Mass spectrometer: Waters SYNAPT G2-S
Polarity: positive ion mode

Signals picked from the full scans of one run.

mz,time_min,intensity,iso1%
839.615,21.03,6.4e2,-
402.408,21.03,5.8e2,-
186.185,21.03,5.1e2,-
272.257,21.03,4.7e2,-
335.342,21.03,3.9e2,-
427.388,21.11,1.1e3,-
753.235,21.11,9.4e2,-
815.655,21.11,8.5e2,-
751.561,21.11,8.3e2,-
693.444,21.11,6.7e2,-
752.633,21.11,6.3e2,-
745.553,21.11,6.0e2,-
128.119,21.11,5.4e2,-
566.623,21.11,4.3e2,-
845.679,21.17,1.3e3,-
210.184,21.17,1.0e3,-
410.186,21.17,8.9e2,-
773.592,21.17,5.6e2,-
641.589,21.17,5.3e2,-
290.174,21.17,4.4e2,-
688.207,21.23,1.2e3,-
432.279,21.23,6.7e2,-
556.439,21.23,5.8e2,-
830.659,21.23,5.7e2,-
116.892,21.23,5.6e2,-
479.626,21.23,5.6e2,-
630.315,21.23,3.6e2,-
723.521,21.31,1.1e3,-
706.120,21.31,1.0e3,-
252.170,21.31,9.3e2,-
732.542,21.31,8.9e2,-
803.653,21.31,8.7e2,-
844.676,21.31,8.7e2,-
175.145,21.31,7.5e2,-
318.278,21.31,7.0e2,-
828.654,21.31,5.0e2,-
545.384,21.31,4.6e2,-
585.286,21.37,1.7e3,-
723.500,21.37,8.6e2,-
702.408,21.37,8.2e2,-
805.420,21.37,7.6e2,-
746.558,21.37,6.4e2,-
457.299,21.37,6.2e2,-
441.319,21.37,5.6e2,-
833.689,21.37,5.5e2,-
782.720,21.37,4.7e2,-
688.518,21.37,4.2e2,-
526.430,21.37,3.8e2,-
668.616,21.45,1.6e3,-
439.191,21.45,1.1e3,-
745.541,21.45,8.7e2,-
614.481,21.45,6.0e2,-
649.417,21.45,5.6e2,-
400.983,21.45,5.5e2,-
177.128,21.45,5.1e2,-
796.734,21.45,5.1e2,-
215.845,21.45,4.7e2,-
322.714,21.51,7.6e2,-
401.265,21.51,7.3e2,-
774.590,21.51,6.4e2,-
575.497,21.51,6.4e2,-
144.927,21.51,6.2e2,-
747.544,21.51,5.8e2,-
334.693,21.51,5.6e2,-
693.436,21.51,5.6e2,-
773.568,21.51,5.3e2,-
761.568,21.51,4.5e2,-
696.646,21.59,9.5e2,-
611.353,21.59,8.9e2,-
363.309,21.59,6.8e2,-
811.600,21.59,6.2e2,-
815.618,21.59,6.1e2,-
679.433,21.59,4.8e2,-
379.135,21.59,4.0e2,-
841.656,21.65,9.9e2,84
717.363,21.65,9.2e2,-
693.178,21.65,6.6e2,-
685.446,21.65,6.1e2,-
389.396,21.65,5.1e2,-
413.265,21.71,9.1e2,-
351.098,21.71,8.2e2,-
665.459,21.71,7.7e2,-
792.669,21.71,7.2e2,-
266.195,21.71,6.9e2,-
441.297,21.71,6.8e2,-
814.645,21.71,6.7e2,-
813.592,21.71,6.4e2,-
830.651,21.79,1.1e3,-
788.607,21.79,1.0e3,76
750.558,21.79,9.5e2,-
678.473,21.79,7.2e2,-
516.541,21.79,6.5e2,-
551.507,21.79,6.0e2,-
331.151,21.79,5.6e2,-
411.180,21.79,5.4e2,-
193.170,21.79,5.4e2,-
564.607,21.79,4.6e2,-
780.139,21.85,1.3e3,-
846.706,21.85,1.0e3,-
538.168,21.85,9.4e2,-
786.607,21.85,7.7e2,-
564.356,21.85,6.6e2,-
537.482,21.85,6.0e2,-
703.504,21.93,7.4e2,-
437.314,21.93,7.4e2,-
244.787,21.93,6.9e2,-
328.210,21.93,5.5e2,-
264.195,21.93,4.2e2,-
731.131,21.99,1.5e3,-
170.136,21.99,9.9e2,-
210.158,21.99,9.5e2,-
335.124,21.99,9.2e2,-
703.418,21.99,7.2e2,-
570.596,21.99,7.1e2,-
437.233,21.99,6.7e2,-
810.750,21.99,6.0e2,-
184.170,21.99,5.9e2,-
135.121,21.99,5.5e2,-
324.203,21.99,5.2e2,-
740.464,21.99,5.2e2,-
752.223,22.08,1.4e3,-
567.326,22.08,7.1e2,-
454.604,22.08,5.8e2,-
323.129,22.08,4.2e2,-
388.395,22.14,1.4e3,-
786.599,22.14,1.3e3,-
351.101,22.14,8.0e2,-
748.545,22.14,7.4e2,-
320.294,22.14,7.2e2,-
325.209,22.14,7.1e2,-
498.238,22.14,6.9e2,-
751.571,22.14,6.6e2,-
250.191,22.14,6.3e2,-
379.194,22.14,5.3e2,-
278.108,22.14,4.4e2,-
701.418,22.19,1.2e3,-
120.102,22.19,8.8e2,-
649.428,22.19,7.8e2,-
652.409,22.19,7.5e2,-
848.764,22.19,6.5e2,-
340.393,22.19,5.0e2,-
762.566,22.19,4.6e2,-
694.626,22.19,4.5e2,-
710.203,22.28,1.2e3,-
603.529,22.28,1.1e3,-
577.368,22.28,1.1e3,-
790.624,22.28,7.0e2,-
523.295,22.28,6.2e2,-
503.300,22.28,5.5e2,-
402.409,22.28,5.3e2,-
794.709,22.28,5.2e2,-
723.460,22.28,4.6e2,-
297.217,22.28,4.4e2,-
689.198,22.34,1.1e3,-
782.138,22.34,1.0e3,-
409.273,22.34,9.5e2,-
761.393,22.34,9.3e2,-
815.658,22.34,8.9e2,-
717.369,22.34,8.3e2,-
225.196,22.34,7.9e2,-
457.274,22.34,7.1e2,-
410.283,22.34,5.3e2,-
753.474,22.42,6.7e2,-
290.207,22.42,4.8e2,-
389.397,22.42,4.8e2,-
641.589,22.42,4.6e2,-
785.579,22.48,9.4e2,-
840.647,22.48,6.6e2,-
709.124,22.48,6.3e2,-
833.685,22.48,5.9e2,-
706.501,22.48,5.8e2,-
356.684,22.48,5.0e2,-
817.660,22.56,2.1e3,-
813.624,22.56,1.6e3,-
688.186,22.56,1.0e3,-
552.633,22.56,8.0e2,-
335.126,22.56,7.7e2,-
283.048,22.56,6.6e2,-
838.231,22.56,5.6e2,-
703.491,22.56,5.2e2,-
270.316,22.56,5.1e2,-
143.037,22.56,4.9e2,-
542.265,22.56,4.4e2,-
781.146,22.62,2.8e3,-
836.246,22.62,1.6e3,-
665.424,22.62,1.4e3,-
844.678,22.62,1.4e3,-
705.488,22.62,9.9e2,-
479.275,22.62,7.3e2,-
788.592,22.62,6.8e2,-
315.177,22.62,6.0e2,-
468.388,22.62,5.9e2,-
824.763,22.62,5.2e2,-
423.220,22.62,5.1e2,-
784.574,22.62,4.9e2,-
590.423,22.62,4.1e2,-
673.337,22.68,1.2e3,-
705.501,22.68,9.7e2,-
520.332,22.68,6.8e2,-
135.120,22.68,6.7e2,-
